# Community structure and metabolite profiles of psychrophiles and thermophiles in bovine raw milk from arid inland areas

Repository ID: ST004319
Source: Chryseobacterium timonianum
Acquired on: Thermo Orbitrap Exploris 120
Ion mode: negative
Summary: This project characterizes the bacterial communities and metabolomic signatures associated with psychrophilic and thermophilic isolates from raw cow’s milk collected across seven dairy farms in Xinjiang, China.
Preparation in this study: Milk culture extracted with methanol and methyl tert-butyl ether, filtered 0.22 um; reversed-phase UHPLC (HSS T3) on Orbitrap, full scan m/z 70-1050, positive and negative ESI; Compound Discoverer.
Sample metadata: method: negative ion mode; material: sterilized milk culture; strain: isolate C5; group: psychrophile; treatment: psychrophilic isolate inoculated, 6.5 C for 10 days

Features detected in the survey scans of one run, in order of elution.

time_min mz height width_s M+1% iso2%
4.82 164.9277 2.3e4 39 - -
4.82 227.1658 2.2e4 3 - -
4.82 529.1270 1.8e4 3 - -
4.82 288.0451 1.6e4 10 - -
4.83 219.0352 2.7e4 2 - -
4.83 425.1042 1.8e4 2 - -
4.83 256.0733 1.4e5 29 - -
4.83 539.1465 3.3e4 2 - -
4.84 333.0235 3.7e4 22 - -
4.84 455.1725 2.6e4 10 - -
4.84 595.3730 2.0e4 4 - -
4.84 228.0759 1.9e4 2 - -
4.84 439.2138 5.2e4 3 24 -
4.84 329.2342 3.3e4 4 - -
4.84 215.1658 1.8e4 6 - -
4.85 129.0561 1.1e5 16 - -
4.85 423.1824 5.4e4 2 25 -
4.85 287.2236 3.7e4 2 - -
4.85 210.9322 3.3e4 49 - -
4.85 411.1822 2.9e4 3 - -
4.85 387.1822 2.3e4 5 - -
4.85 357.2079 1.6e4 5 - -
4.86 425.1981 9.8e4 3 24 -
4.86 118.9272 7.9e4 2 - -
4.86 285.2079 7.4e4 4 20 -
4.86 485.1827 6.5e4 2 40 -
4.86 287.1226 4.0e4 3 - -
4.86 309.2080 2.5e4 17 - -
4.86 271.0619 1.7e4 1 - -
4.87 114.9344 1.3e5 15 - -
4.87 444.9740 3.8e4 2 - -
4.87 414.9677 1.8e4 2 - -
4.87 223.1345 1.6e4 6 - -
4.87 282.1178 2.6e4 2 - -
4.87 353.0334 1.7e4 2 - -
4.87 281.1433 1.6e4 2 - -
4.88 204.0784 2.6e4 2 - -
4.88 905.4941 1.9e4 2 66 -
4.89 118.9272 7.1e4 2 - -
4.89 283.1922 3.9e4 7 - -
4.89 505.2094 3.3e4 2 27 -
4.89 241.1452 1.9e4 5 - -
4.89 409.2032 3.4e4 3 38 -
4.89 246.0138 1.6e4 2 - -
4.90 341.1798 4.5e4 8 - -
4.90 327.1641 3.5e4 4 - -
4.90 313.2393 9.7e4 3 17 -
4.90 845.4014 3.0e4 2 37 -
4.90 311.1874 1.8e4 3 - -
4.91 341.1402 2.2e4 2 - -
4.91 437.1980 1.9e5 3 33 -
4.91 241.0336 1.6e4 11 - -
4.91 177.0560 1.6e4 4 - -
4.92 474.9680 1.2e5 2 13 -
4.92 202.0514 1.9e4 2 - -
4.92 791.3366 6.5e4 2 48 -
4.93 455.2088 7.4e4 2 29 -
4.93 439.1775 7.4e4 3 - -
4.93 213.0960 7.0e4 2 - -
4.93 715.1355 6.3e4 2 31 -
4.93 374.2556 3.2e4 3 33 -
4.93 118.9272 7.6e4 5 - -
4.94 435.1821 4.1e4 3 - -
4.94 343.1556 2.2e4 2 - -
4.94 237.1172 1.7e4 2 - -
4.94 277.1452 1.4e5 2 23 -
4.94 316.0184 2.8e4 2 - -
4.94 629.1569 1.8e4 2 - -
4.94 353.0144 1.6e4 14 - -
4.95 487.1995 4.1e4 4 27 -
4.95 489.2147 2.6e4 4 - -
4.95 429.1936 1.6e4 9 - -
4.95 449.2433 1.6e4 2 - -
4.95 448.1775 1.1e5 2 29 -
4.95 467.1722 6.8e4 3 34 -
4.95 593.1397 3.7e4 2 - -
4.95 212.0568 2.1e4 3 - -
4.95 645.3400 1.9e4 2 - -
4.96 545.1224 3.7e4 2 - -
4.96 351.1849 1.8e4 3 - -
4.96 382.9886 1.8e4 4 - -
4.96 609.3887 1.7e4 4 - -
4.96 399.0558 1.7e4 12 - -
4.96 339.0406 1.7e4 1 - -
4.96 180.0308 1.6e4 3 - -
4.96 339.1642 2.2e4 8 - -
4.96 245.0299 2.1e4 2 - -
4.96 645.0492 1.9e4 1 - -
4.96 887.4118 1.6e4 1 - -
4.96 497.0295 1.6e4 7 - -
4.97 314.9397 7.9e4 2 19 100
4.97 165.0562 4.1e4 3 - -
4.97 607.0285 3.9e4 3 37 -
4.97 275.1694 3.2e4 2 - -
4.97 570.0989 2.0e4 2 - -
4.97 327.1644 3.3e4 2 - -
4.97 318.9335 2.4e4 3 - -
4.97 341.1402 1.8e4 3 - -
4.97 238.8708 1.6e4 6 - -
4.98 251.1659 3.5e4 4 - -
